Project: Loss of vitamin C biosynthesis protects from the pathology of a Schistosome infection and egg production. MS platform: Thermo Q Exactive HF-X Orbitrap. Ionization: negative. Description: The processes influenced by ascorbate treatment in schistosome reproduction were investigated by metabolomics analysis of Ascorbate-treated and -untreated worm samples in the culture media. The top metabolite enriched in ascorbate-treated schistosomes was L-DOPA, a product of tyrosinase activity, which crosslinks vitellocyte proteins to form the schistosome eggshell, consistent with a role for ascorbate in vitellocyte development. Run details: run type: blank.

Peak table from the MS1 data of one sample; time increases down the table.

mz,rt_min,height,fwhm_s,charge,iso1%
239.095,6.36,1.7e5,9,-,-
448.179,6.36,1.1e5,11,-,-
185.994,6.36,1.1e5,15,-,-
247.923,6.36,9.0e4,10,-,-
571.105,6.36,7.0e4,13,-,-
257.058,6.36,6.0e4,14,-,-
160.842,6.38,1.3e6,13,-,-
164.836,6.38,4.5e5,8,-,-
275.048,6.38,2.4e5,16,-,-
388.116,6.38,1.2e5,9,-,-
317.032,6.38,9.9e4,11,-,-
132.982,6.38,8.2e4,34,-,-
124.004,6.38,7.6e4,59,-,-
381.010,6.38,7.3e4,26,-,-
555.131,6.38,7.0e4,10,-,-
355.006,6.38,5.1e4,13,-,-
162.839,6.40,1.3e6,11,-,-
497.172,6.40,9.3e5,10,1,17
311.024,6.40,3.4e5,17,1,11
237.023,6.40,2.8e5,13,-,-
475.190,6.40,1.5e5,10,-,-
322.069,6.40,1.2e5,17,-,-
341.077,6.40,1.1e5,13,-,-
237.079,6.40,6.3e4,8,-,-
167.837,6.42,8.6e4,8,-,-
169.834,6.42,7.9e4,11,-,-
116.928,6.42,6.0e4,28,-,-
368.983,6.42,5.8e4,17,-,-
319.029,6.42,4.9e4,13,-,-
259.073,6.44,8.1e5,15,1,11
513.146,6.44,3.0e5,11,1,22
367.105,6.44,1.9e5,14,-,-
238.089,6.44,1.9e5,11,1,28
238.091,6.44,1.7e5,14,-,-
308.099,6.44,1.4e5,9,-,-
225.433,6.44,1.3e5,18,-,-
170.876,6.44,9.6e4,28,-,-
353.009,6.44,8.0e4,16,-,-
377.053,6.44,7.1e4,15,-,-
261.902,6.44,6.7e4,6,-,-
757.253,6.44,6.7e4,7,-,-
215.006,6.44,5.8e4,22,-,-
115.004,6.44,5.3e4,41,-,-
423.080,6.44,5.1e4,8,-,-
127.004,6.44,4.8e4,16,-,-
417.155,6.46,2.1e5,10,-,-
357.051,6.46,1.1e5,13,-,-
366.109,6.46,6.1e4,8,-,-
165.058,6.46,5.2e4,31,-,-
319.082,6.46,4.9e4,9,-,-
335.069,6.47,2.3e5,13,-,-
168.878,6.47,8.9e4,8,-,-
401.097,6.47,8.2e4,13,-,-
256.060,6.47,7.3e4,18,-,-
263.899,6.47,5.9e4,6,-,-
142.999,6.47,4.9e4,34,-,-
176.826,6.49,1.0e6,16,-,-
319.095,6.49,6.1e5,14,-,-
174.832,6.49,8.5e4,32,-,-
255.225,6.51,1.5e5,28,-,-
242.221,6.51,5.5e4,17,-,-
129.058,6.51,4.9e4,36,-,-
174.827,6.53,1.0e6,41,-,-
255.228,6.53,2.1e5,5,-,-
118.969,6.53,1.8e5,16,-,-
232.976,6.53,1.6e5,8,-,-
136.863,6.53,1.4e5,7,-,-
172.788,6.53,9.1e4,14,-,-
192.881,6.53,8.9e4,17,-,-
172.872,6.53,7.6e4,15,-,-
395.081,6.53,6.2e4,11,-,-
291.028,6.53,5.5e4,9,-,-
97.029,6.53,5.3e4,28,-,-
204.026,6.53,4.9e4,12,-,-
177.041,6.53,4.9e4,13,-,-
123.020,6.53,4.7e4,8,-,-
158.989,6.55,3.4e5,46,-,-
178.823,6.55,1.2e5,10,-,-
256.996,6.55,6.5e4,33,-,-
244.986,6.55,5.2e4,22,-,-
111.045,6.55,5.1e4,22,-,-
216.036,6.57,5.5e5,20,1,16
175.828,6.57,2.4e5,15,-,-
71.014,6.57,1.7e5,17,-,-
170.829,6.57,1.4e5,15,-,-
123.009,6.57,9.2e4,11,-,-
168.877,6.57,7.9e4,14,-,-
214.974,6.57,7.6e4,21,-,-
276.937,6.57,7.0e4,14,-,-
201.029,6.57,6.4e4,11,-,-
391.021,6.57,6.3e4,39,-,-
278.929,6.57,6.0e4,28,-,-
299.003,6.57,5.6e4,16,-,-
94.991,6.57,4.9e4,9,-,-
154.998,6.57,4.8e4,7,-,-
236.992,6.59,3.0e5,28,-,-
141.048,6.59,2.4e5,20,-,-
119.059,6.59,1.7e5,47,-,-
194.878,6.59,1.5e5,14,-,-
176.981,6.59,1.3e5,21,-,-
